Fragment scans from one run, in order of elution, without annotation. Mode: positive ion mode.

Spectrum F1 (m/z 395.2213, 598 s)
173.0126 <38.2>
174.9928 <46.5>
181.0509 <34.0>
189.0055 <70.4>
331.1774 <62.2>
349.1884 <63.0>
367.2003 <100.0>
369.1952 <38.0>
372.2071 <95.0>
393.2953 <41.7>

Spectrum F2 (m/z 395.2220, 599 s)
174.9922 <24.1>
189.0066 <25.0>
331.1795 <19.2>
349.1877 <47.1>
353.2837 <20.4>
367.2007 <67.5>
369.1981 <31.3>
372.2027 <53.9>
374.1985 <16.4>
393.2979 <100.0>

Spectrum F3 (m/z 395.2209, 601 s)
157.0185 <7.4>
174.9910 <15.8>
189.0067 <11.4>
331.1772 <17.5>
349.1918 <16.7>
367.1996 <42.1>
372.2062 <29.2>
373.2129 <7.8>
374.2004 <8.3>
393.3013 <100.0>

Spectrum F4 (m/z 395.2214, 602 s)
174.9926 <6.4>
189.0073 <9.5>
331.1788 <14.6>
349.1922 <25.3>
354.1910 <8.1>
367.1986 <25.6>
369.2001 <10.7>
372.2030 <24.1>
374.1990 <9.7>
393.2998 <100.0>

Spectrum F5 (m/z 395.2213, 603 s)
173.0110 <17.5>
177.0072 <32.6>
189.0117 <18.5>
331.1748 <32.4>
349.1887 <54.6>
367.2004 <94.3>
368.2075 <22.0>
372.2053 <100.0>
374.2009 <35.1>
393.2986 <96.2>

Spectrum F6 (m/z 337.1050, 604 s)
109.0936 <12.2>
236.9088 <12.7>
239.2445 <12.7>
289.8771 <12.2>
303.2404 <29.0>
303.7387 <26.9>
313.2078 <38.0>
331.2173 <55.5>
335.2147 <28.6>
337.1034 <100.0>

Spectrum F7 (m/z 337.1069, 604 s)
85.0973 <16.0>
268.2551 <18.1>
303.2356 <46.4>
306.7098 <22.4>
312.2428 <20.7>
313.2027 <31.2>
331.2192 <45.1>
333.8807 <20.3>
335.2506 <15.6>
337.1054 <100.0>

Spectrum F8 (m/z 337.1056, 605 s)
140.9843 <10.1>
290.8993 <9.7>
306.8752 <10.5>
324.2460 <9.0>
326.8608 <12.6>
327.1709 <10.1>
331.2140 <20.9>
331.8878 <10.1>
335.2241 <25.3>
337.1063 <100.0>

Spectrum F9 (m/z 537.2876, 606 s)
282.2867 <10.9>
299.0739 <7.4>
420.2319 <7.8>
435.2072 <7.1>
436.2551 <8.5>
449.2272 <8.1>
534.3799 <8.1>
535.2648 <54.2>
535.3730 <7.8>
537.2898 <100.0>

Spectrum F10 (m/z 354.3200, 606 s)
77.0049 <22.0>
184.0729 <100.0>
257.2698 <14.7>
264.2702 <51.8>
265.2783 <18.5>
313.2922 <18.5>
331.3039 <45.5>
332.3215 <14.0>
343.2883 <29.4>
354.3191 <43.0>

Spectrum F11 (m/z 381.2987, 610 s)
185.0153 <5.6>
189.0065 <12.5>
191.0024 <3.1>
203.0205 <9.0>
339.1816 <10.2>
341.1806 <6.8>
357.1914 <22.4>
359.1857 <3.9>
379.2805 <3.0>
381.2984 <100.0>

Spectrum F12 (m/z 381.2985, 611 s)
174.9900 <6.1>
189.0058 <13.2>
199.0269 <6.2>
203.0227 <6.3>
339.1843 <23.1>
357.1931 <43.9>
358.1974 <6.1>
359.1878 <14.6>
379.2828 <7.6>
381.2990 <100.0>

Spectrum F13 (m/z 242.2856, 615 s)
124.0591 <2.5>
141.1267 <3.6>
155.9697 <3.6>
192.8750 <6.0>
196.9664 <4.2>
238.9245 <4.2>
242.2885 <100.0>

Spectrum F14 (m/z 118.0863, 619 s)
76.9352 <2.5>
118.0860 <100.0>

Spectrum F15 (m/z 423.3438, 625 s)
79.0558 <13.4>
109.1033 <18.4>
155.0096 <24.7>
184.0013 <14.6>
189.0062 <23.9>
230.0722 <13.0>
267.1597 <12.1>
337.1659 <14.6>
339.1598 <12.1>
423.3436 <100.0>

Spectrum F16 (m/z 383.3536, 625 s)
109.0675 <22.9>
109.1001 <100.0>
116.0734 <24.6>
207.2167 <26.3>
291.1534 <23.7>
319.7990 <24.6>
338.3484 <48.3>
365.3378 <41.5>
367.3401 <22.0>
381.2559 <33.1>

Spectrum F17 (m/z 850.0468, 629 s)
166.0273 <12.1>
184.0701 <25.8>
185.0820 <11.1>
230.9335 <12.1>
289.1850 <9.7>
630.9010 <11.1>
675.9827 <18.5>
807.9934 <100.0>
809.0090 <29.9>
831.4868 <10.7>

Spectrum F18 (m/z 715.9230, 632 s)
126.0549 <14.9>
144.0677 <11.9>
184.0728 <15.3>
186.0776 <29.4>
204.0885 <100.0>
264.2708 <33.4>
265.2731 <11.9>
407.1677 <23.4>
520.5052 <12.5>
538.5312 <13.1>

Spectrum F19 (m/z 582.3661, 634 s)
87.0432 <9.9>
117.0907 <11.8>
204.9666 <6.1>
228.9037 <6.8>
288.1945 <5.7>
299.1334 <5.6>
397.3764 <6.9>
579.8936 <12.3>
580.3860 <9.2>
582.3661 <100.0>

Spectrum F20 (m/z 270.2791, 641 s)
180.9638 <7.5>
270.2809 <100.0>

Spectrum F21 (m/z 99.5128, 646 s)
78.9971 <20.0>
82.0665 <22.5>
87.0058 <21.3>
88.0017 <40.6>
97.0095 <100.0>
98.0011 <18.1>

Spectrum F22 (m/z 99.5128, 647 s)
88.0031 <30.5>
94.9466 <20.7>
97.0106 <100.0>
98.0108 <28.6>

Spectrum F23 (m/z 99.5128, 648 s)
88.0042 <17.7>
88.0217 <5.7>
96.0061 <12.9>
97.0093 <100.0>

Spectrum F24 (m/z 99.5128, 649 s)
74.9367 <14.7>
92.9520 <22.7>
97.0124 <100.0>

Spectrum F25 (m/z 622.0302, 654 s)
281.9552 <3.1>
287.9505 <4.4>
291.9395 <4.1>
333.9544 <5.0>
393.9943 <3.2>
475.9897 <3.4>
558.0123 <4.8>
619.3652 <11.3>
620.3744 <5.5>
622.0282 <100.0>

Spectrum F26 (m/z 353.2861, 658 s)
75.0244 <6.5>
175.1454 <5.8>
195.1073 <9.6>
254.0672 <6.0>
271.9778 <7.2>
296.2318 <6.7>
315.3809 <7.0>
331.3051 <8.7>
351.2104 <8.2>
353.2868 <100.0>

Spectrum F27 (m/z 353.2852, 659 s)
117.9603 <8.7>
131.0866 <7.3>
263.1675 <11.8>
264.2230 <7.9>
313.2658 <6.8>
331.2993 <13.0>
335.2745 <8.5>
337.2726 <7.0>
351.2213 <9.0>
353.2859 <100.0>

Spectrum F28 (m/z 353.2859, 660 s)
144.0775 <10.6>
181.0806 <8.1>
184.0737 <13.4>
228.8901 <9.9>
234.1580 <10.2>
285.2752 <9.9>
294.1111 <9.5>
331.3126 <19.4>
351.2181 <29.2>
353.2895 <100.0>

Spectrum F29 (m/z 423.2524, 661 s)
174.9904 <46.0>
189.0076 <36.5>
203.0216 <26.0>
359.2061 <36.2>
377.2213 <72.1>
378.2297 <23.2>
382.2264 <28.6>
395.2321 <100.0>
397.2308 <29.2>
400.2355 <70.2>

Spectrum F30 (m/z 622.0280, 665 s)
87.0452 <12.3>
245.2200 <3.6>
247.9381 <4.1>
285.0265 <4.1>
307.9611 <3.6>
353.9637 <4.1>
539.9958 <5.1>
558.0176 <6.6>
619.3691 <11.4>
622.0307 <100.0>

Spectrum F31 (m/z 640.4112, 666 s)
87.0430 <16.3>
200.1218 <3.8>
229.1424 <5.0>
543.3600 <3.4>
599.4302 <5.0>
617.9167 <5.3>
637.9372 <10.4>
638.3899 <3.9>
638.4391 <10.8>
640.4083 <100.0>

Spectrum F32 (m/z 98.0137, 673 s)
88.0038 <100.0>
94.9221 <41.7>

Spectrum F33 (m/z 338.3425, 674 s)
107.0877 <9.7>
123.1217 <11.2>
125.0991 <11.9>
139.1492 <10.0>
170.1624 <11.2>
184.0736 <39.8>
184.1665 <10.6>
254.2896 <11.5>
336.0909 <11.2>
338.3417 <100.0>

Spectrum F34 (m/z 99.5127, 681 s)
74.9387 <13.0>
79.9972 <24.4>
88.0030 <9.6>
91.0076 <26.1>
92.9412 <15.6>
97.0094 <100.0>
97.9073 <16.5>

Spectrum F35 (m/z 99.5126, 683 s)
78.9989 <27.3>
87.0037 <24.5>
88.0051 <23.6>
94.9439 <23.6>
97.0107 <100.0>

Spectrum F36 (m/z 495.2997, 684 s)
251.9093 <0.9>
261.0350 <0.9>
336.2366 <1.3>
357.9466 <1.0>
377.7083 <1.3>
427.3605 <1.0>
447.7281 <1.0>
475.3208 <1.4>
493.5418 <1.1>
495.3011 <100.0>

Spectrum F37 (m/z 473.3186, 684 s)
188.0663 <9.4>
249.0692 <47.0>
305.1307 <57.3>
306.1406 <14.8>
361.1937 <100.0>
362.1963 <22.6>
417.2590 <49.1>
419.2776 <9.2>
471.3287 <26.3>
473.3207 <74.7>

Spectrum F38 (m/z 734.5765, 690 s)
184.0742 <36.4>
264.2717 <15.6>
282.2784 <35.2>
300.2906 <12.4>
536.5068 <11.2>
554.5175 <38.5>
555.5155 <14.9>
572.5267 <100.0>
573.5299 <39.0>
734.5727 <11.7>

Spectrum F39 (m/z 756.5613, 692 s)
125.0005 <0.8>
184.0734 <12.6>
185.0759 <1.2>
502.3366 <1.9>
576.4899 <1.0>
612.5372 <1.0>
617.5944 <0.9>
630.4909 <0.7>
754.5536 <1.0>
756.5617 <100.0>

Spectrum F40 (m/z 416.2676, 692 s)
97.0287 <27.2>
395.7553 <100.0>
396.2563 <43.2>
396.7525 <29.7>
397.2527 <33.7>
404.7592 <96.3>
405.2576 <39.2>
405.7578 <26.5>
406.2591 <22.1>
416.2679 <19.5>

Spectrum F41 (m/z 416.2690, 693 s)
97.0276 <25.9>
127.0422 <12.5>
394.2558 <14.3>
395.7563 <100.0>
396.2547 <92.7>
396.7534 <41.9>
397.2559 <13.9>
404.7573 <89.1>
405.2642 <40.8>
405.7543 <32.8>

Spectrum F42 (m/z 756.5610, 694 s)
184.0744 <11.3>
185.0727 <0.6>
502.3264 <1.9>
576.4882 <0.6>
594.5203 <0.6>
613.5462 <0.8>
615.4821 <0.6>
615.5558 <0.6>
753.5508 <1.4>
756.5612 <100.0>

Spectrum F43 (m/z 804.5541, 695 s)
125.0002 <10.9>
146.9851 <7.6>
184.0747 <100.0>
185.0781 <5.7>
599.5012 <5.9>
621.4860 <23.1>
622.4832 <5.5>
745.4752 <10.7>
801.5761 <6.1>
804.5482 <93.0>

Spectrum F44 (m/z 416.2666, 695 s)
86.0973 <20.3>
163.0190 <28.2>
184.0767 <29.1>
213.0531 <24.2>
395.7551 <100.0>
396.2707 <48.0>
396.7518 <52.9>
397.2581 <25.1>
404.7581 <40.1>
405.2693 <44.9>

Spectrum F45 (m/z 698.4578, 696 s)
87.0444 <10.8>
124.9998 <2.8>
184.0750 <56.2>
185.0772 <6.9>
595.4174 <2.5>
675.4504 <4.1>
677.4587 <2.8>
695.9702 <12.4>
696.4739 <9.1>
698.4537 <100.0>

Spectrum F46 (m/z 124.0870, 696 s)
115.9645 <5.0>
124.0867 <100.0>

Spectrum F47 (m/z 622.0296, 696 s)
164.1095 <5.9>
250.9116 <8.6>
287.9022 <6.4>
287.9453 <6.8>
393.9787 <5.6>
475.9832 <7.7>
618.4134 <15.0>
618.9107 <13.8>
619.3688 <28.9>
622.0308 <100.0>

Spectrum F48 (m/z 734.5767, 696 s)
125.0009 <5.4>
184.0742 <100.0>
185.0784 <6.2>
282.2791 <13.1>
554.5168 <12.2>
555.5167 <6.0>
572.5274 <34.8>
573.5275 <15.1>
732.5540 <17.3>
734.5723 <28.5>

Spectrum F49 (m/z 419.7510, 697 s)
125.0017 <95.7>
181.0251 <82.6>
184.0759 <100.0>
217.0315 <66.7>
224.0291 <56.5>
227.0376 <71.0>
261.0987 <58.0>
346.6818 <65.2>
348.8315 <65.2>
358.1733 <60.9>

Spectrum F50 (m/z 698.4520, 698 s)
87.0448 <17.8>
125.0003 <4.3>
184.0735 <70.5>
185.0749 <3.8>
250.2485 <6.3>
262.2552 <3.4>
675.9435 <5.8>
695.9771 <26.2>
696.4792 <19.6>
698.4546 <100.0>

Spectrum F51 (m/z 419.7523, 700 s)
115.0781 <33.1>
163.0119 <54.5>
181.0511 <33.9>
183.1775 <31.4>
184.0781 <96.7>
211.0301 <57.0>
223.0282 <35.5>
225.0414 <34.7>
361.1697 <100.0>
419.7552 <50.4>

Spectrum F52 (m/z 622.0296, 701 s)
87.0416 <5.4>
235.1872 <5.9>
245.9378 <6.0>
247.9313 <10.0>
274.8575 <6.5>
413.9818 <6.4>
539.8182 <5.2>
540.0122 <7.7>
619.3671 <20.6>
622.0295 <100.0>

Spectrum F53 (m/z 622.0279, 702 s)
141.9862 <3.8>
208.9053 <3.9>
282.2905 <3.6>
331.9800 <4.4>
415.9740 <4.2>
471.6552 <3.3>
540.0030 <8.1>
619.3690 <16.5>
620.3671 <4.8>
622.0288 <100.0>

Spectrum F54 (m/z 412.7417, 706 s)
137.1325 <8.7>
153.9925 <14.5>
154.9987 <8.7>
173.9230 <9.0>
199.0327 <8.7>
211.0251 <9.3>
217.0596 <10.8>
243.9625 <9.0>
339.2285 <9.9>
410.4745 <100.0>

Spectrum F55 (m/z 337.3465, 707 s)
81.0693 <7.2>
83.0866 <5.9>
85.1013 <10.1>
86.0571 <6.4>
111.1190 <9.5>
184.8868 <5.9>
199.1430 <6.2>
201.8596 <5.9>
319.3409 <6.4>
337.3458 <100.0>

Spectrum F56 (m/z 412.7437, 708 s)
85.1016 <12.2>
149.0586 <9.4>
215.0168 <11.5>
228.9413 <9.8>
231.0548 <12.5>
271.9851 <10.6>
284.0964 <8.2>
337.2202 <8.4>
388.9809 <10.3>
410.4741 <100.0>

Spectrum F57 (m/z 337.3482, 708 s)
85.0993 <16.1>
137.1329 <10.7>
186.8809 <7.2>
259.2360 <6.1>
263.1655 <6.1>
274.0888 <6.1>
335.2032 <6.3>
335.3085 <6.6>
335.8195 <10.4>
337.3472 <100.0>

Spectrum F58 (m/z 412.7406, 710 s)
96.0879 <8.2>
97.0896 <8.9>
157.0145 <11.8>
197.0296 <9.7>
211.0168 <11.8>
317.1310 <9.5>
322.9676 <9.2>
395.3032 <8.2>
406.2682 <8.7>
410.4690 <100.0>

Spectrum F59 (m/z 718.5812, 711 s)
87.0439 <18.8>
184.0758 <13.5>
264.2714 <9.8>
282.2810 <13.7>
300.2899 <8.0>
538.5237 <19.2>
539.5194 <10.6>
556.5314 <100.0>
557.5357 <38.1>
577.5195 <12.7>

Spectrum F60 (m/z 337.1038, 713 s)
77.0044 <14.0>
174.0789 <14.5>
191.0077 <17.4>
201.0221 <15.0>
223.0335 <11.6>
250.8952 <12.6>
264.8932 <15.9>
303.2456 <17.9>
320.2935 <11.6>
337.1054 <100.0>

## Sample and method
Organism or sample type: Mus musculus
Acquired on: Bruker impact HD (Q-TOF)
Material: maternal small intestine
Time: embryonic day 17.5
Project: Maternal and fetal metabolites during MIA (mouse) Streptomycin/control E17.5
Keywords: microbiome, fetomaternal, pregnancy, antibiotics
Repository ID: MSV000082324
